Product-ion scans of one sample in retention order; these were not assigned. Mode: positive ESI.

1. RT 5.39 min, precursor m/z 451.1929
| MZ | INTENSITY |
| ----- | ----- |
| 405.1617 | 999 |
| 387.1508 | 262 |
| 428.1789 | 152 |
| 423.1726 | 121 |
| 406.1650 | 93 |
| 446.1917 | 51 |
| 410.1676 | 43 |
| 351.1275 | 41 |
| 369.1398 | 35 |

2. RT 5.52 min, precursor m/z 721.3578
| MZ | INTENSITY |
| ----- | ----- |
| 405.1617 | 999 |
| 387.1512 | 881 |
| 583.3494 | 118 |
| 369.1396 | 102 |
| 423.1715 | 96 |
| 601.3608 | 88 |
| 388.1539 | 85 |
| 250.9890 | 79 |
| 406.1653 | 68 |
| 351.1274 | 64 |
| 89.0596 | 63 |
| 681.3130 | 54 |
| 232.9788 | 38 |

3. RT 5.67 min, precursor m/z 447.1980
| MZ | INTENSITY |
| ----- | ----- |
| 419.1773 | 999 |
| 401.1668 | 679 |
| 437.1879 | 111 |
| 420.1805 | 86 |
| 383.1556 | 85 |
| 392.1618 | 70 |
| 402.1696 | 65 |
| 365.1436 | 64 |
| 401.6683 | 56 |
| 442.1940 | 45 |
| 327.1945 | 42 |

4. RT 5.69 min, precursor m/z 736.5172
| MZ | INTENSITY |
| ----- | ----- |
| 357.2788 | 999 |
| 358.2824 | 117 |
| 339.2683 | 116 |
| 215.1794 | 70 |
| 135.1167 | 51 |
| 375.2892 | 47 |
| 149.1323 | 46 |
| 195.1379 | 45 |
| 321.2570 | 44 |
| 161.1325 | 43 |
| 81.0700 | 42 |
| 175.1481 | 42 |
| 221.1540 | 40 |
| 247.1689 | 38 |
| 243.2105 | 37 |
| 121.1011 | 37 |
| 147.1168 | 35 |
| 229.1948 | 34 |
| 95.0854 | 34 |
| 107.0856 | 30 |

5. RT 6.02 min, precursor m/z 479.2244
| MZ | INTENSITY |
| ----- | ----- |
| 433.1932 | 999 |
| 415.1827 | 477 |
| 456.2121 | 131 |
| 451.2054 | 122 |
| 434.1966 | 92 |
| 89.0597 | 83 |
| 397.1699 | 55 |
| 474.2246 | 54 |
| 419.2401 | 53 |
| 438.1982 | 52 |
| 379.1585 | 48 |
| 95.0854 | 44 |
| 133.0863 | 42 |
| 416.1854 | 42 |
| 81.0700 | 38 |
| 359.2195 | 34 |
| 337.2733 | 31 |

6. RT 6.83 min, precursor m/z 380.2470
| MZ | INTENSITY |
| ----- | ----- |
| 339.2206 | 999 |
| 357.2313 | 520 |
| 321.2087 | 495 |
| 340.2239 | 99 |
| 95.0869 | 85 |
| 89.0611 | 74 |
| 380.2481 | 69 |
| 109.1026 | 61 |
| 123.1183 | 58 |
| 179.1792 | 54 |
| 358.2347 | 54 |
| 81.0713 | 48 |
| 322.2128 | 44 |
| 319.2238 | 42 |
| 375.2418 | 40 |
| 195.1227 | 40 |
| 133.0858 | 35 |

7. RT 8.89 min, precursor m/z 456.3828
| MZ | INTENSITY |
| ----- | ----- |
| 456.3833 | 999 |
| 184.8888 | 124 |
| 180.1016 | 65 |
| 438.4292 | 64 |
| 168.1015 | 58 |
| 256.2629 | 29 |
| 252.8759 | 29 |
| 200.2007 | 18 |
| 140.1516 | 14 |
| 85.0283 | 13 |
| 429.0301 | 13 |
| 95.0848 | 12 |
| 77.0763 | 12 |

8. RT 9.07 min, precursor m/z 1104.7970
| MZ | INTENSITY |
| ----- | ----- |
| 227.2006 | 999 |
| 199.1689 | 263 |
| 255.2317 | 213 |
| 228.2042 | 54 |
| 89.0596 | 45 |
| 95.0853 | 32 |

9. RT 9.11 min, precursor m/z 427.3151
| MZ | INTENSITY |
| ----- | ----- |
| 427.3160 | 999 |
| 90.9766 | 73 |
| 171.1386 | 32 |
| 62.9820 | 30 |
| 184.8892 | 19 |
| 122.0047 | 18 |
| 144.8698 | 17 |
| 294.7410 | 17 |
| 146.8595 | 16 |

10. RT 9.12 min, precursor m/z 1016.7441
| MZ | INTENSITY |
| ----- | ----- |
| 227.2006 | 999 |
| 199.1691 | 110 |
| 255.2316 | 104 |
| 228.2038 | 54 |

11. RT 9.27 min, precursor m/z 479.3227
| MZ | INTENSITY |
| ----- | ----- |
| 479.3233 | 999 |
| 124.9375 | 297 |
| 98.9841 | 238 |
| 311.1355 | 137 |
| 100.9882 | 16 |
| 142.9478 | 13 |
| 455.7264 | 10 |
| 311.2935 | 10 |
| 417.8630 | 9 |

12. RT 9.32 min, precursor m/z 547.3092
| MZ | INTENSITY |
| ----- | ----- |
| 479.3231 | 999 |
| 124.9373 | 207 |
| 480.3264 | 132 |
| 311.1360 | 56 |

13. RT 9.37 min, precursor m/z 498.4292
| MZ | INTENSITY |
| ----- | ----- |
| 498.4304 | 999 |
| 158.9637 | 99 |
| 222.1475 | 86 |
| 90.9766 | 57 |
| 226.9530 | 51 |
| 457.3426 | 49 |
| 199.1685 | 44 |
| 210.1486 | 36 |
| 350.6785 | 30 |
| 309.1660 | 28 |
| 71.9273 | 24 |
| 66.9612 | 20 |

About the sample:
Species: Homo sapiens
MS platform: Q Exactive
Study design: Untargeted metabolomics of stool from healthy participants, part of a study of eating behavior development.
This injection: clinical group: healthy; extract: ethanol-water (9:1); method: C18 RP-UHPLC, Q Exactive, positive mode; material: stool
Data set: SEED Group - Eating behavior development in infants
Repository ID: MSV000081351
